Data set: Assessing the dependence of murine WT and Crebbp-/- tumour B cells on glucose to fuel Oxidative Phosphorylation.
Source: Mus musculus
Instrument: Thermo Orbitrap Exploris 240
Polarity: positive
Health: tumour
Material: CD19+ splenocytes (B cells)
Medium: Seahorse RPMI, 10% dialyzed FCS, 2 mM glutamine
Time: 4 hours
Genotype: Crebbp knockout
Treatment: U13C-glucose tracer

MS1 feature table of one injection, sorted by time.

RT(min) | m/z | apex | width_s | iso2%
20.32 | 110.071 | 1.1e5 | 9 | -
20.32 | 97.076 | 6.4e4 | 4 | -
20.35 | 124.087 | 1.6e5 | 6 | -
20.40 | 194.085 | 5.9e5 | 38 | -
20.40 | 212.089 | 1.0e5 | 32 | -
20.46 | 124.087 | 3.7e5 | 6 | -
20.48 | 98.071 | 7.1e5 | 6 | -
20.48 | 103.087 | 6.5e5 | 9 | -
20.48 | 101.071 | 2.1e5 | 8 | -
20.48 | 125.082 | 8.0e4 | 7 | -
20.51 | 110.071 | 1.2e5 | 7 | -
20.51 | 122.071 | 1.1e5 | 11 | -
20.51 | 115.087 | 6.4e4 | 6 | -
20.54 | 95.061 | 6.8e5 | 22 | -
20.54 | 194.085 | 5.7e5 | 5 | -
20.54 | 76.039 | 8.2e4 | 9 | -
20.57 | 195.123 | 8.0e4 | 44 | -
20.63 | 85.076 | 6.3e5 | 4 | -
20.65 | 138.111 | 5.2e4 | 70 | -
20.67 | 182.085 | 1.2e5 | 64 | -
20.68 | 194.085 | 6.5e5 | 14 | -
20.73 | 85.076 | 9.2e5 | 5 | -
20.73 | 103.087 | 3.8e5 | 5 | -
20.73 | 215.094 | 5.6e4 | 32 | -
20.79 | 98.071 | 5.2e5 | 4 | -
20.79 | 119.082 | 3.4e5 | 9 | -
20.79 | 124.087 | 2.5e5 | 4 | -
20.79 | 101.071 | 2.3e5 | 4 | -
20.79 | 110.071 | 1.5e5 | 5 | -
20.79 | 122.071 | 1.3e5 | 4 | -
20.79 | 140.082 | 9.1e4 | 9 | -
20.79 | 126.103 | 8.9e4 | 4 | -
20.79 | 125.082 | 8.8e4 | 9 | -
20.79 | 86.079 | 8.1e4 | 8 | -
20.79 | 97.076 | 7.4e4 | 4 | -
20.79 | 195.123 | 7.1e4 | 8 | -
20.79 | 115.087 | 6.9e4 | 9 | -
20.79 | 87.055 | 5.7e4 | 10 | -
20.79 | 86.084 | 5.5e4 | 9 | -
20.79 | 137.082 | 5.1e4 | 9 | -
20.81 | 76.039 | 5.8e4 | 9 | -
20.82 | 137.107 | 5.3e5 | 108 | -
20.86 | 172.072 | 1.5e5 | 5 | -
20.87 | 194.085 | 6.4e5 | 9 | -
20.98 | 98.071 | 3.5e5 | 4 | -
20.98 | 219.174 | 2.0e5 | 27 | -
20.98 | 124.087 | 1.7e5 | 4 | -
21.01 | 85.076 | 6.2e5 | 5 | -
21.01 | 103.087 | 3.0e5 | 5 | -
21.03 | 195.123 | 7.5e4 | 17 | -
21.11 | 85.076 | 3.4e5 | 4 | -
21.11 | 103.087 | 1.5e5 | 4 | -
21.11 | 124.087 | 9.0e4 | 7 | -
21.12 | 215.094 | 5.2e4 | 8 | -
21.14 | 212.089 | 1.1e5 | 21 | -
21.14 | 298.347 | 9.0e4 | 28 | -
21.15 | 194.085 | 6.5e5 | 15 | -
21.22 | 212.089 | 1.1e5 | 17 | -
21.25 | 85.076 | 3.0e5 | 4 | -
21.31 | 85.076 | 8.2e5 | 4 | -
21.31 | 103.087 | 4.1e5 | 5 | -
21.33 | 195.123 | 8.8e4 | 12 | -
21.41 | 103.087 | 1.1e5 | 4 | -
21.42 | 100.077 | 1.2e5 | 8 | -
21.47 | 194.085 | 7.0e5 | 22 | -
21.47 | 195.123 | 6.8e4 | 9 | -
21.49 | 85.076 | 1.0e6 | 4 | -
21.49 | 98.071 | 4.9e5 | 4 | -
21.49 | 103.087 | 4.8e5 | 4 | -
21.49 | 124.087 | 2.1e5 | 4 | -
21.52 | 215.094 | 6.7e4 | 35 | -
21.55 | 95.061 | 9.2e5 | 41 | -
21.55 | 124.087 | 9.4e4 | 8 | -
21.55 | 87.055 | 6.2e4 | 8 | -
21.58 | 103.087 | 5.3e5 | 5 | -
21.58 | 122.071 | 1.1e5 | 10 | -
21.66 | 195.123 | 6.1e4 | 12 | -
21.72 | 103.087 | 5.9e5 | 5 | -
21.72 | 98.071 | 5.2e5 | 4 | -
21.72 | 101.071 | 1.9e5 | 6 | -
21.72 | 124.087 | 1.7e5 | 5 | -
21.72 | 122.071 | 1.1e5 | 6 | -
21.72 | 140.082 | 6.9e4 | 8 | -
21.72 | 97.076 | 5.6e4 | 8 | -
21.78 | 195.123 | 6.7e4 | 8 | -
21.85 | 95.061 | 9.2e5 | 17 | -
21.89 | 215.094 | 5.5e4 | 5 | -
21.91 | 124.087 | 1.2e5 | 7 | -
21.92 | 85.076 | 8.1e5 | 6 | -
21.92 | 98.071 | 4.1e5 | 6 | -
21.92 | 103.087 | 4.0e5 | 6 | -
21.92 | 97.076 | 5.4e4 | 8 | -
21.96 | 122.071 | 6.2e4 | 7 | -
21.97 | 100.077 | 1.6e5 | 4 | -
21.99 | 195.123 | 6.8e4 | 11 | -
22.07 | 85.076 | 6.3e5 | 4 | -
22.07 | 103.087 | 4.0e5 | 4 | -
22.15 | 194.085 | 7.6e5 | 22 | -
22.16 | 95.061 | 9.9e5 | 24 | -
22.16 | 85.076 | 2.0e5 | 4 | -
